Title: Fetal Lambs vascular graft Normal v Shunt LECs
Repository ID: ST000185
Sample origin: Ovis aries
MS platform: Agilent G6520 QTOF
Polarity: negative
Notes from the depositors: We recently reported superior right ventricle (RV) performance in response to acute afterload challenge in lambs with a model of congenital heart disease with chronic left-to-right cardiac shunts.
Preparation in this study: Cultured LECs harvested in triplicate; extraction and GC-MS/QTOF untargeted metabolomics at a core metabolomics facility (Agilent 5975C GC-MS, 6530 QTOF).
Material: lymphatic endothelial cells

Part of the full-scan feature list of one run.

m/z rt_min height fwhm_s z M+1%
194.933 33.68 1.3e3 7 - -
412.844 33.68 1.2e3 27 - -
182.967 33.68 1.0e3 6 - -
440.851 33.68 9.0e2 9 - -
484.939 33.68 8.8e2 15 - -
254.900 33.70 1.4e3 26 - -
277.204 33.70 1.0e3 25 - -
194.894 33.72 1.5e3 11 - -
436.861 33.73 1.5e3 21 - -
1042.030 33.75 1.1e3 71 - -
361.009 33.75 1.0e3 7 - -
235.183 33.75 1.0e3 11 - -
247.057 33.77 1.3e3 11 - -
184.961 33.77 1.1e3 10 - -
291.199 33.78 1.4e3 24 - -
196.880 33.78 9.5e2 6 - -
185.152 33.78 8.7e2 14 - -
253.029 33.78 8.0e2 8 - -
1010.027 33.80 1.3e3 105 - -
339.200 33.80 1.0e3 35 - -
216.925 33.82 1.4e3 60 - -
881.026 33.82 1.4e3 28 - -
985.000 33.82 8.6e2 12 - -
235.179 33.85 1.3e3 20 - -
436.863 33.87 1.3e3 40 - -
223.025 33.88 1.1e3 5 - -
984.990 33.88 9.8e2 5 - -
187.007 33.88 9.0e2 22 - -
134.875 33.90 8.8e2 30 - -
137.031 33.90 8.4e2 8 - -
352.854 33.93 1.0e3 24 - -
434.881 33.93 9.9e2 31 - -
445.192 33.95 1.1e3 7 - -
182.963 33.95 1.1e3 45 - -
342.960 33.95 1.0e3 21 - -
185.156 33.95 9.9e2 9 - -
498.877 33.95 9.5e2 14 - -
218.927 33.95 9.3e2 10 - -
230.988 33.95 8.8e2 7 - -
208.072 33.97 1.4e3 9 - -
165.001 33.97 1.1e3 22 - -
460.907 33.97 9.3e2 12 - -
470.888 33.97 9.1e2 12 - -
243.969 33.98 1.1e3 21 - -
286.916 33.98 9.3e2 8 - -
235.183 33.98 8.4e2 6 - -
422.848 34.00 1.0e3 7 - -
256.895 34.00 1.0e3 7 - -
484.938 34.00 9.9e2 18 - -
855.982 34.02 8.5e2 22 - -
305.217 34.05 1.5e3 37 - -
285.100 34.05 1.4e3 62 - -
168.836 34.05 8.3e2 47 - -
202.987 34.07 1.4e3 12 - -
196.879 34.07 1.0e3 12 - -
544.963 34.08 9.9e2 40 - -
222.027 34.10 9.1e2 37 - -
424.838 34.10 8.7e2 9 - -
218.923 34.12 1.3e3 17 - -
293.186 34.12 1.2e3 46 - -
280.990 34.12 1.1e3 9 - -
209.006 34.12 9.0e2 8 - -
250.144 34.12 8.3e2 14 - -
408.860 34.13 1.6e3 161 - -
247.057 34.13 1.4e3 16 - -
181.005 34.13 1.1e3 9 - -
253.027 34.18 1.0e3 12 - -
744.952 34.18 8.7e2 56 - -
396.217 34.22 8.8e2 59 - -
208.934 34.23 1.1e3 62 - -
404.976 34.23 8.5e2 14 - -
235.181 34.25 1.1e3 21 - -
196.877 34.25 1.0e3 8 - -
440.852 34.25 8.9e2 11 - -
174.953 34.25 8.7e2 19 - -
297.150 34.25 8.5e2 14 - -
422.853 34.25 8.2e2 11 - -
186.968 34.27 8.4e2 23 - -
243.967 34.28 1.2e3 38 - -
474.850 34.28 9.3e2 14 - -
291.200 34.30 1.4e3 33 - -
177.041 34.30 1.3e3 33 - -
301.212 34.30 8.3e2 11 - -
241.217 34.32 1.2e3 74 - -
438.855 34.32 1.2e3 39 - -
130.991 34.33 9.1e2 48 - -
161.003 34.33 8.4e2 29 - -
258.921 34.35 1.3e3 52 - -
292.891 34.37 1.2e3 25 - -
187.008 34.37 9.6e2 12 - -
969.003 34.38 1.4e3 81 - -
182.965 34.38 1.4e3 22 - -
408.858 34.38 1.3e3 12 - -
230.987 34.38 1.1e3 24 - -
277.209 34.38 1.0e3 8 - -
293.182 34.40 1.1e3 6 - -
361.008 34.40 1.1e3 35 - -
216.926 34.42 1.1e3 7 - -
323.003 34.42 9.2e2 13 - -
396.219 34.42 8.4e2 22 - -
330.980 34.42 8.1e2 21 - -
278.944 34.43 1.4e3 57 - -
295.228 34.43 8.3e2 13 - -
412.843 34.45 1.5e3 36 - -
192.881 34.45 1.5e3 12 - -
247.055 34.45 1.4e3 20 - -
171.102 34.45 1.1e3 19 - -
280.236 34.47 1.4e3 88 - -
165.002 34.47 1.1e3 17 - -
474.846 34.47 9.0e2 27 - -
323.011 34.48 1.3e3 11 - -
304.984 34.48 1.3e3 12 - -
194.935 34.48 1.0e3 7 - -
484.944 34.48 9.2e2 20 - -
220.921 34.48 8.3e2 10 - -
202.995 34.50 1.6e3 16 - -
174.957 34.50 9.2e2 14 - -
352.850 34.50 8.9e2 17 - -
424.838 34.50 8.3e2 34 - -
235.179 34.52 1.2e3 16 - -
269.247 34.52 9.3e2 49 - -
882.991 34.52 8.8e2 8 - -
227.948 34.52 8.6e2 26 - -
445.187 34.53 1.1e3 9 - -
297.241 34.53 9.6e2 15 - -
186.967 34.53 8.7e2 11 - -
1032.983 34.53 8.6e2 72 - -
406.864 34.55 9.7e2 83 - -
844.940 34.55 8.3e2 11 - -
180.996 34.57 8.6e2 7 - -
121.031 34.58 1.2e3 9 - -
402.979 34.60 8.5e2 22 - -
216.923 34.62 1.1e3 8 - -
202.986 34.62 1.1e3 9 - -
440.853 34.63 9.6e2 22 - -
396.218 34.63 9.5e2 21 - -
295.229 34.63 9.1e2 18 - -
164.998 34.63 9.0e2 14 - -
161.000 34.63 8.6e2 5 - -
253.032 34.67 1.2e3 13 - -
470.888 34.70 8.7e2 7 - -
406.866 34.75 9.3e2 10 - -
482.939 34.75 8.5e2 16 - -
194.934 34.77 1.1e3 16 - -
187.008 34.77 9.7e2 7 - -
192.884 34.78 1.2e3 43 - -
339.198 34.80 1.1e3 40 - -
138.018 34.80 1.0e3 9 - -
223.020 34.80 8.1e2 14 - -
161.001 34.82 8.0e2 11 - -
438.858 34.83 1.1e3 11 - -
408.861 34.85 1.5e3 31 1 24
186.969 34.85 1.2e3 8 - -
249.151 34.85 9.1e2 8 - -
220.924 34.87 9.2e2 20 - -
468.896 34.87 8.5e2 14 - -
222.029 34.92 1.1e3 8 - -
361.013 34.93 9.7e2 23 - -
